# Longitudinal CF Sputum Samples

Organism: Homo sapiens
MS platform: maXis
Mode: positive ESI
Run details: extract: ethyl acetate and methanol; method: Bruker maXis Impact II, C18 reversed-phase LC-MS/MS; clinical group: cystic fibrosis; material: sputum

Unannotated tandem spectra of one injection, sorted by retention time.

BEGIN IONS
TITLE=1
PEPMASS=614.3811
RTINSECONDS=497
264.2670 100
138.0532 83
520.5096 47
204.0863 43
168.0639 36
265.2713 30
186.0751 26
366.1360 25
502.4947 23
521.5087 18
205.0900 15
282.2777 11
252.2658 7
266.2762 7
END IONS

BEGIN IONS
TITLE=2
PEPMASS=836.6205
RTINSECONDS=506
184.0719 100
836.6151 21
361.2716 13
185.0743 10
652.6069 6
186.0779 6
474.3734 5
575.5208 5
653.5391 5
651.5264 5
775.5150 4
577.5195 4
655.5599 4
834.6005 4
END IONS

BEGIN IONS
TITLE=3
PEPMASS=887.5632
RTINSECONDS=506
184.0738 100
629.5483 52
627.5315 36
628.5361 31
341.3014 24
283.0157 23
630.5437 21
339.2867 16
185.0723 13
161.1279 10
625.5195 9
883.7272 9
885.5525 8
884.7476 7
END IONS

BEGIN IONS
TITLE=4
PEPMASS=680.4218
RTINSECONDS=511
680.4193 100
184.0727 99
185.0769 10
678.4720 9
495.2683 9
495.3997 7
551.3218 6
326.2274 6
536.4976 6
552.3240 5
450.3206 5
297.1461 5
233.1202 5
169.0835 5
END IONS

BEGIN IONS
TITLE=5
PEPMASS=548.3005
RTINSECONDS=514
119.0836 100
263.1271 25
378.4056 18
119.1198 14
412.1736 12
135.0977 11
135.0729 10
264.1545 10
178.0951 10
264.1274 9
177.0961 9
115.0535 9
317.1679 8
363.2851 8
END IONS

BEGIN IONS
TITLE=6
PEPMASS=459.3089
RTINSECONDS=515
459.3051 100
184.0667 10
215.1047 7
457.3246 6
178.1679 6
291.1473 6
177.1343 5
175.0356 5
END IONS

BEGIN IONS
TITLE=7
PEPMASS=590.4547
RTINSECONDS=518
104.1052 100
184.0726 92
590.4536 83
588.4382 29
240.1001 20
124.9979 12
181.0314 8
95.0833 4
186.0794 4
86.0935 4
109.0993 4
104.1337 3
185.0738 3
105.1048 3
END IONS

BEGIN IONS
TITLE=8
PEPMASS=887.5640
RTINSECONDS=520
184.0705 100
627.5344 92
629.5454 69
628.5319 41
625.5139 34
630.5535 29
283.0158 25
626.5347 22
341.3059 15
883.7333 15
605.5505 12
110.1111 10
361.2749 10
185.1289 10
END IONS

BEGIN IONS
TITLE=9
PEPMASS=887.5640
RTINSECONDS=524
184.0709 100
629.5530 83
627.5332 58
628.5375 32
283.0149 30
630.5536 24
625.5179 19
267.2643 13
341.3011 13
626.5162 12
627.5982 12
631.5626 12
339.2890 11
185.0751 8
END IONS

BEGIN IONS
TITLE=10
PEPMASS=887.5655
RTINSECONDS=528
184.0737 100
629.5549 71
627.5297 65
628.5392 31
626.5189 26
283.0210 25
630.5545 24
341.3045 20
625.5196 20
883.7387 18
339.2814 13
289.2574 13
884.7374 13
284.0218 12
END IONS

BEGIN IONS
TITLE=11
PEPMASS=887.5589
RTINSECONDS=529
184.0730 100
627.5328 52
629.5494 41
283.0180 33
625.5140 30
341.3022 29
630.5581 27
628.5350 23
339.2899 12
883.7305 10
626.5238 9
187.0789 8
404.1652 8
631.5668 8
END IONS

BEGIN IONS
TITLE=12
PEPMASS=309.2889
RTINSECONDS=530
309.2885 100
97.0345 14
211.1792 8
111.0559 7
256.8604 7
250.0968 5
END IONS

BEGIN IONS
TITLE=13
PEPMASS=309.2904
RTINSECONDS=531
309.2891 100
98.0427 13
85.0404 9
149.0947 6
125.0722 6
253.2274 6
228.2307 5
195.1547 5
END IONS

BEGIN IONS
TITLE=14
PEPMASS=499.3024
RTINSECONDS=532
499.3025 100
242.2750 9
157.0981 9
97.0625 8
181.0830 8
254.1974 8
330.3074 7
185.0705 7
121.0941 6
213.2448 6
251.1578 6
123.0776 5
223.0974 5
249.1071 5
END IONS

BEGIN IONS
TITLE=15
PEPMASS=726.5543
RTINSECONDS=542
666.4803 100
542.4885 89
667.4847 42
543.4940 34
726.5568 27
339.2883 18
337.2728 17
184.0715 16
146.9805 15
361.2713 10
544.4974 9
585.5203 8
668.4928 8
363.2897 7
END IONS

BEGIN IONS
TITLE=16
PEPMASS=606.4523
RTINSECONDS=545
184.0715 100
104.1051 20
89.0610 10
137.0938 8
247.2365 7
334.1612 6
562.4677 6
309.2849 6
178.0959 6
186.0726 6
337.0958 5
588.4365 5
293.0170 5
564.5542 5
END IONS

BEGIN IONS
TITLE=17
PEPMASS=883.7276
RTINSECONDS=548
184.0718 100
185.0732 11
605.5461 6
881.7146 5
880.7147 4
883.7313 4
627.5370 4
283.0177 3
879.7083 3
770.6052 3
124.9975 3
184.1501 2
606.5600 2
604.5358 2
END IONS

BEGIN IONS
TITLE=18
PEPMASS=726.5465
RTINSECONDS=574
184.0729 100
666.4787 27
585.5205 26
339.2891 26
542.4912 26
337.2722 18
586.5297 12
667.4813 10
146.9788 9
589.5586 9
543.4896 8
185.0731 7
338.2719 6
392.2937 5
END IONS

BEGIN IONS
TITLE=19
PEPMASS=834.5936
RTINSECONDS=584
184.0717 100
492.4767 50
264.2677 29
236.2350 22
493.4760 19
816.5828 12
474.4666 12
834.5993 10
361.2702 10
146.9797 7
185.0751 6
237.2377 5
282.2771 5
475.4687 5
END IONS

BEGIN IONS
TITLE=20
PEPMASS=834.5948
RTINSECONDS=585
184.0724 100
492.4769 48
264.2701 21
236.2365 18
493.4807 15
361.2728 11
474.4619 10
816.5847 10
834.5967 9
185.0751 8
265.2713 5
832.5872 5
817.5898 4
254.2479 4
END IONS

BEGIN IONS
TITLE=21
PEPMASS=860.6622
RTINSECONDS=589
184.0726 100
185.0746 15
856.7113 11
858.7094 7
857.7269 6
124.9981 3
603.5311 3
361.2769 3
858.5898 2
186.0755 2
857.5981 2
475.3763 2
389.3010 2
860.6586 2
END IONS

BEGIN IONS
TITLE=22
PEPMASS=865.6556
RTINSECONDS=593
184.0738 100
262.2558 19
263.2566 15
185.0781 12
603.5389 10
501.4819 7
502.4928 7
500.4777 7
519.4945 7
844.5914 6
518.4872 6
605.5430 5
602.5222 5
251.2516 4
END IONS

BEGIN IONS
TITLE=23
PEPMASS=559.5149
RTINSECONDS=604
559.5179 100
557.4374 55
295.1433 5
217.1922 5
312.3304 4
END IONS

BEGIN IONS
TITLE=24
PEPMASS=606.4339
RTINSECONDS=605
322.1632 100
434.2892 49
276.1584 33
323.1660 29
304.1498 18
277.1608 15
278.1649 12
546.4180 12
606.4310 12
388.2914 11
435.2935 9
207.1323 7
156.1367 6
188.0634 6
END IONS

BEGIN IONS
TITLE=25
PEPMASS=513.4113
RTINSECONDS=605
513.4178 100
283.2700 15
256.2624 13
256.2863 5
95.0826 5
257.2638 4
437.2081 4
258.2628 4
410.2253 4
293.2884 4
END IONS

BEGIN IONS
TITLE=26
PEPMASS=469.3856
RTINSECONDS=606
469.3842 100
238.2526 7
191.1065 4
467.3709 3
END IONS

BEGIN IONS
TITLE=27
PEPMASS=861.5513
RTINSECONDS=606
184.0715 100
527.2994 51
471.2344 37
415.1740 35
528.2953 18
581.2339 16
472.2381 13
185.0740 13
563.2282 12
416.1812 12
619.2856 10
583.3568 8
857.7131 6
637.3064 6
END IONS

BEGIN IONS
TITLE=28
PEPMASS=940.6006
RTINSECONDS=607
940.6008 100
528.3037 12
937.5815 10
582.2476 6
529.2921 6
471.2370 6
733.4227 6
743.5699 5
694.3537 5
641.4264 5
404.2158 5
527.2831 5
566.2383 5
877.7855 5
END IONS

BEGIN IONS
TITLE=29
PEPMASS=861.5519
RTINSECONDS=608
184.0715 100
471.2423 14
415.1706 9
185.0735 9
581.2344 7
857.7238 7
859.7404 6
527.3279 5
186.0738 5
124.9959 5
802.5516 4
858.7180 4
794.6688 4
731.4290 4
END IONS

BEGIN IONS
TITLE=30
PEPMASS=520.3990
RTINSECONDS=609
250.1423 100
520.3937 36
278.1355 28
408.2713 17
184.0766 16
191.1059 13
149.0939 9
208.0595 8
190.1165 7
232.1314 7
233.1355 6
151.0789 6
296.1562 6
363.2798 5
END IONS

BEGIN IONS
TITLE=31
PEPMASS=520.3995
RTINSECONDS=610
250.1440 100
184.0741 37
190.1216 31
278.1396 26
149.0939 25
296.1483 24
191.1062 19
232.1300 18
520.3963 14
251.1413 11
163.1140 11
119.0812 11
321.2572 9
209.1670 9
END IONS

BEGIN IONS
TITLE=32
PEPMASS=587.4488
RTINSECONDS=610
177.0862 100
193.1187 31
309.2052 22
441.3161 15
177.1162 13
337.2307 12
281.1671 11
221.1116 10
178.0893 9
191.1016 7
252.2767 6
183.0572 6
207.1320 6
310.2055 6
END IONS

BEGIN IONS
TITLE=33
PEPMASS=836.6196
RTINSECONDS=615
184.0720 100
361.2739 11
836.6151 10
834.5897 6
776.5862 6
185.0739 6
777.5373 5
653.5421 5
362.2805 5
774.5854 4
695.6323 3
693.6179 3
146.9811 3
269.2250 3
END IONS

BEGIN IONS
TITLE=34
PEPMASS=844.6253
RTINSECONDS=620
184.0723 100
789.5695 12
844.6174 9
841.6107 8
787.5549 7
785.5597 6
842.6561 6
185.0757 6
146.9799 5
100.0193 4
665.4697 4
311.3340 4
251.1900 3
641.6016 3
END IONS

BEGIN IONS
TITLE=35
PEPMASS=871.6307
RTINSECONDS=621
184.0723 100
809.5484 14
811.5699 12
812.5612 11
185.0804 11
814.5817 11
813.5882 9
868.6803 9
813.5486 8
871.6311 8
147.9784 8
500.2883 7
671.6370 6
869.6696 6
END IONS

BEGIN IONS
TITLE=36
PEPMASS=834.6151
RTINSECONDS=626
184.0719 100
834.6142 13
653.5435 11
361.2761 6
474.3698 6
131.0874 5
185.0794 5
777.5371 5
651.5253 5
648.5125 4
650.5259 4
652.6020 4
830.7043 4
832.5851 4
END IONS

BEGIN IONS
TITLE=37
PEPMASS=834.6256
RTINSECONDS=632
184.0720 100
361.2766 11
775.5512 10
777.5722 8
472.3514 7
185.0758 7
653.5475 6
186.0783 6
387.2856 4
647.4904 4
137.0997 4
774.5623 4
775.5071 4
146.9854 4
END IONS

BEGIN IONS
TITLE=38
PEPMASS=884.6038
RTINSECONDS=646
884.6038 100
184.0721 72
882.7074 11
863.7375 9
145.1026 9
881.7035 7
880.6967 7
538.4938 6
870.6556 5
185.0738 5
338.2761 5
882.5055 4
END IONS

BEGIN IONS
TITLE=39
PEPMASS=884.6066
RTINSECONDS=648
884.6047 100
184.0733 29
882.7364 5
185.0781 4
625.5381 4
809.5922 3
151.0837 3
882.4749 3
880.7230 3
836.6057 2
301.1076 2
535.3941 2
628.5446 2
END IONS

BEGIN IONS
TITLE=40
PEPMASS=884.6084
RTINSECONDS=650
884.6042 100
184.0725 37
184.1295 6
881.6962 6
882.7596 3
392.1731 2
END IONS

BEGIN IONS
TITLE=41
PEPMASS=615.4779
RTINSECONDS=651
177.0877 100
193.1169 37
337.2376 23
309.1970 14
497.3802 12
469.3546 10
178.0906 10
325.2324 10
237.1517 7
381.2587 7
613.5495 6
184.0715 6
209.1510 5
179.1090 5
END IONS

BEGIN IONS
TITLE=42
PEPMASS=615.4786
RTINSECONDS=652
177.0861 100
193.1183 78
469.3492 36
337.2304 14
309.2044 12
325.2388 11
178.0921 10
338.2194 8
136.0624 7
152.0892 7
180.0979 7
249.1593 7
116.0684 6
237.1513 6
END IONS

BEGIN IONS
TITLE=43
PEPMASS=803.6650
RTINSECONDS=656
184.0716 100
623.4958 17
747.4879 16
146.9798 9
748.4974 8
601.5131 6
800.6458 5
185.0735 4
801.6551 4
749.5039 4
624.5021 3
389.3054 3
164.9882 3
757.5031 3
END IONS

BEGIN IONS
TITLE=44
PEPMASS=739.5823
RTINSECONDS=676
184.0717 100
737.4770 28
683.4995 27
185.0763 24
308.1498 17
601.5180 15
186.0789 14
290.1379 8
309.1494 8
164.0033 6
537.5386 6
684.5032 6
146.9791 6
735.5587 5
END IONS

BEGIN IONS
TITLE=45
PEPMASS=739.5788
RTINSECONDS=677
184.0716 100
737.4742 80
308.1475 36
683.4996 35
185.0759 28
601.5173 16
537.5217 9
186.0744 8
684.4983 7
309.1435 7
146.9812 6
737.5605 6
669.5444 6
602.5223 6
END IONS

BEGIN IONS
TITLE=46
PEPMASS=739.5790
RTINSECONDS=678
737.4720 100
184.0722 94
683.4970 51
308.1483 44
185.0734 24
146.9806 11
164.0061 9
537.5226 9
684.4998 9
326.1614 8
86.0960 7
186.0761 7
681.4706 7
679.4670 6
END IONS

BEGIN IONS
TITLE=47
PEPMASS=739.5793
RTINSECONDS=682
184.0731 100
308.1521 35
683.4974 25
185.0782 19
537.5164 15
186.0780 14
601.5135 13
684.5018 10
326.1583 10
146.9780 8
736.5682 8
309.1494 8
244.1337 7
290.1367 7
END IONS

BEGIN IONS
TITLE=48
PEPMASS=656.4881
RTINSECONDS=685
656.4891 100
264.1240 43
225.0763 32
282.1349 23
544.3547 19
335.1760 18
190.1223 15
546.3803 15
192.1405 12
516.4078 11
545.3514 11
434.2466 10
654.6266 10
268.1813 10
END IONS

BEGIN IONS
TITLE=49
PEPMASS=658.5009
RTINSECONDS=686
658.5026 100
656.4828 77
546.3716 23
544.3569 15
656.6336 11
547.3775 10
283.1342 7
266.1357 7
434.2418 7
309.2809 7
266.2788 5
297.2113 5
433.2341 5
225.0777 5
END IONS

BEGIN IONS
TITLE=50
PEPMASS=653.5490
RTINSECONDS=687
264.1215 100
262.1073 55
282.1299 39
280.1186 30
544.3515 23
220.0957 20
163.1066 15
283.1268 12
263.1136 12
236.1270 11
265.1353 11
266.1310 11
164.1391 9
317.2058 9
END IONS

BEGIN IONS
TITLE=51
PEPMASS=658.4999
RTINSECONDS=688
658.5005 100
546.3707 24
656.4831 23
544.3655 8
547.3747 8
265.1263 7
227.0903 6
192.1407 4
137.0570 3
656.3500 3
545.3577 3
549.3454 3
149.0918 3
227.1124 3
END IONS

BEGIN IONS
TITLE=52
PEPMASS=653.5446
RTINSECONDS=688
264.1216 100
262.1039 23
544.3520 19
192.1398 16
282.1354 15
225.0736 13
218.1191 13
236.1252 10
190.1165 9
265.1400 9
231.2206 8
83.0814 8
280.1177 7
599.5280 6
END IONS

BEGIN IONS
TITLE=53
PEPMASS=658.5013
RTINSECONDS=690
658.4988 100
546.3760 19
547.3782 9
434.2545 6
656.4900 5
264.1144 4
547.4269 3
282.1378 3
478.3208 3
121.0589 3
325.1644 3
227.0943 3
255.1015 2
417.2337 2
END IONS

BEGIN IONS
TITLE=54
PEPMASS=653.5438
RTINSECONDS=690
264.1212 100
265.1255 28
282.1331 23
192.1369 11
190.1198 9
236.1310 8
317.2110 7
164.1141 7
266.1321 6
337.2698 6
95.0790 6
202.1268 6
107.0501 6
311.2997 5
END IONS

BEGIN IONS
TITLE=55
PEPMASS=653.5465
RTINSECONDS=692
264.1226 100
192.1370 18
282.1301 17
236.1279 10
218.1189 8
221.0771 8
190.1173 8
181.1284 7
164.1107 6
233.0762 6
108.0516 5
220.1324 5
163.1174 5
265.1317 5
END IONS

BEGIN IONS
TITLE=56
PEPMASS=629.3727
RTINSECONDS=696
629.3752 100
266.2826 18
221.1357 7
109.1183 7
165.0901 7
263.1765 6
283.2582 6
627.4829 6
614.6237 5
355.0718 5
237.1492 5
430.4120 5
223.0617 4
395.2157 4
END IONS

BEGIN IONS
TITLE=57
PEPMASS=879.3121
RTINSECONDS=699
184.0709 100
879.3149 71
876.6784 26
818.6059 12
820.6384 10
877.6759 9
819.6116 8
119.0523 8
875.6292 8
811.6031 7
419.0828 7
517.3346 6
146.9784 6
162.1047 6
END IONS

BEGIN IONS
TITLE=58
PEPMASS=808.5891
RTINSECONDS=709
184.0715 100
808.5821 12
146.9800 10
361.2703 8
337.2732 8
339.2916 8
185.0721 6
626.5077 5
806.5799 5
749.4916 4
749.5351 4
143.0125 4
147.0029 3
751.5167 3
END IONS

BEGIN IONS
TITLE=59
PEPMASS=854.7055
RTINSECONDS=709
184.0708 100
852.6807 9
185.0835 8
124.9966 7
267.2086 6
536.3798 5
395.3326 5
146.9928 5
851.6365 5
END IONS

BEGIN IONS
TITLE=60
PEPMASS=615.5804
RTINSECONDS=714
615.5818 100
546.4877 12
231.1312 8
613.5581 7
327.1472 7
109.0737 6
217.1973 6
382.1850 6
385.2058 6
551.5665 6
613.3536 6
569.5391 5
309.2032 5
353.1907 5
END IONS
